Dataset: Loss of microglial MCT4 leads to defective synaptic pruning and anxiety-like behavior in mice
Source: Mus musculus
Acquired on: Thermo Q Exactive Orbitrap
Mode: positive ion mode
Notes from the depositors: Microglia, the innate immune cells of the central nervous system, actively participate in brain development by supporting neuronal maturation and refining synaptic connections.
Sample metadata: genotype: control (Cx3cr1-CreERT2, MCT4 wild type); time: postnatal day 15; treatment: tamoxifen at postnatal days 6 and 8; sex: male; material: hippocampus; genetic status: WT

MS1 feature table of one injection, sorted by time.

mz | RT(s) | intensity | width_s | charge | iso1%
150.128 | 103 | 6.4e5 | 3 | - | -
118.065 | 103 | 2.5e5 | 2 | - | -
231.170 | 103 | 9.6e4 | 1 | - | -
183.102 | 103 | 8.8e4 | 8 | - | -
90.005 | 103 | 9.0e4 | 7 | - | -
344.228 | 104 | 5.1e5 | 1 | - | -
110.016 | 104 | 4.4e5 | 3 | - | -
100.076 | 104 | 8.7e4 | 30 | - | -
388.254 | 104 | 4.8e5 | 1 | - | -
111.985 | 104 | 3.1e5 | 10 | - | -
111.541 | 104 | 2.4e5 | 7 | - | -
157.084 | 104 | 1.7e5 | 1 | - | -
183.986 | 104 | 1.4e5 | 6 | - | -
120.081 | 104 | 9.4e4 | 3 | - | -
157.989 | 104 | 4.6e5 | 9 | - | -
141.984 | 104 | 3.8e5 | 11 | - | -
200.996 | 104 | 2.7e5 | 15 | - | -
225.110 | 104 | 1.5e5 | 2 | - | -
178.991 | 104 | 1.2e5 | 11 | - | -
135.992 | 104 | 7.2e4 | 10 | - | -
169.978 | 105 | 5.7e5 | 10 | - | -
208.040 | 105 | 4.7e5 | 8 | - | -
90.009 | 105 | 4.7e5 | 9 | - | -
171.149 | 105 | 4.3e5 | 71 | - | -
328.915 | 105 | 3.7e5 | 11 | - | -
111.522 | 105 | 2.7e5 | 12 | - | -
212.012 | 105 | 2.3e5 | 9 | - | -
90.507 | 105 | 2.1e5 | 10 | - | -
110.026 | 105 | 1.9e5 | 7 | - | -
143.011 | 105 | 1.5e5 | 7 | - | -
112.519 | 105 | 1.4e5 | 4 | - | -
89.008 | 105 | 1.2e5 | 10 | - | -
102.533 | 105 | 2.6e5 | 11 | - | -
103.032 | 105 | 1.3e5 | 8 | - | -
99.081 | 105 | 7.2e4 | 10 | - | -
91.505 | 105 | 1.0e5 | 7 | - | -
137.000 | 105 | 9.0e4 | 7 | - | -
176.144 | 106 | 2.4e5 | 4 | - | -
122.097 | 106 | 1.5e5 | 11 | - | -
164.067 | 106 | 1.2e5 | 9 | - | -
95.044 | 106 | 1.0e5 | 10 | - | -
68.993 | 106 | 5.9e5 | 6 | - | -
681.362 | 106 | 1.8e5 | 3 | - | -
778.698 | 106 | 1.3e5 | 3 | - | -
178.159 | 106 | 8.2e4 | 3 | - | -
212.143 | 106 | 5.5e5 | 72 | 1 | 16
163.133 | 106 | 4.3e5 | 70 | - | -
155.987 | 106 | 2.7e5 | 9 | - | -
159.084 | 106 | 1.7e5 | 7 | - | -
130.522 | 106 | 1.5e5 | 9 | - | -
778.411 | 106 | 1.5e5 | 2 | - | -
74.097 | 106 | 1.4e5 | 13 | - | -
149.024 | 106 | 1.1e5 | 3 | - | -
132.035 | 106 | 1.0e5 | 4 | - | -
681.110 | 106 | 8.8e4 | 2 | - | -
115.076 | 106 | 6.2e4 | 2 | - | -
84.081 | 106 | 5.7e4 | 5 | - | -
123.049 | 107 | 5.1e5 | 8 | - | -
88.509 | 107 | 4.6e5 | 9 | - | -
153.994 | 107 | 4.4e5 | 10 | - | -
109.524 | 107 | 4.1e5 | 10 | - | -
158.986 | 107 | 3.6e5 | 11 | - | -
185.115 | 107 | 3.5e5 | 28 | - | -
113.071 | 107 | 2.8e5 | 30 | - | -
167.999 | 107 | 2.7e5 | 9 | - | -
239.175 | 107 | 2.3e5 | 3 | - | -
113.017 | 107 | 2.0e5 | 8 | - | -
124.087 | 107 | 2.0e5 | 7 | - | -
90.007 | 107 | 2.0e5 | 6 | - | -
118.032 | 107 | 1.7e5 | 4 | - | -
778.556 | 107 | 1.4e5 | 4 | - | -
91.006 | 107 | 1.1e5 | 12 | - | -
907.979 | 107 | 1.0e5 | 2 | 2 | 107
174.999 | 107 | 1.0e5 | 8 | - | -
123.046 | 107 | 9.9e4 | 5 | - | -
778.986 | 107 | 9.8e4 | 2 | - | -
681.237 | 107 | 9.6e4 | 2 | - | -
605.766 | 107 | 8.8e4 | 4 | - | -
94.546 | 107 | 8.6e4 | 8 | - | -
300.529 | 107 | 8.6e4 | 5 | - | -
778.268 | 107 | 8.4e4 | 3 | - | -
605.655 | 107 | 7.9e4 | 2 | - | -
174.128 | 107 | 7.0e4 | 4 | - | -
80.050 | 107 | 6.1e4 | 5 | - | -
127.967 | 107 | 5.6e4 | 5 | - | -
223.142 | 107 | 2.9e5 | 1 | - | -
102.091 | 107 | 2.1e5 | 2 | - | -
215.980 | 107 | 1.9e5 | 4 | - | -
300.278 | 107 | 1.1e5 | 4 | - | -
102.128 | 107 | 9.1e4 | 10 | - | -
605.878 | 107 | 8.6e4 | 2 | - | -
124.039 | 107 | 6.9e4 | 4 | - | -
166.991 | 107 | 6.2e4 | 4 | - | -
167.107 | 107 | 4.5e4 | 5 | - | -
681.486 | 107 | 1.0e5 | 2 | - | -
73.065 | 107 | 7.7e4 | 3 | - | -
198.128 | 108 | 7.3e5 | 1 | 1 | 16
204.105 | 108 | 6.2e5 | 1 | - | -
171.100 | 108 | 2.6e5 | 6 | - | -
156.995 | 108 | 1.1e5 | 8 | - | -
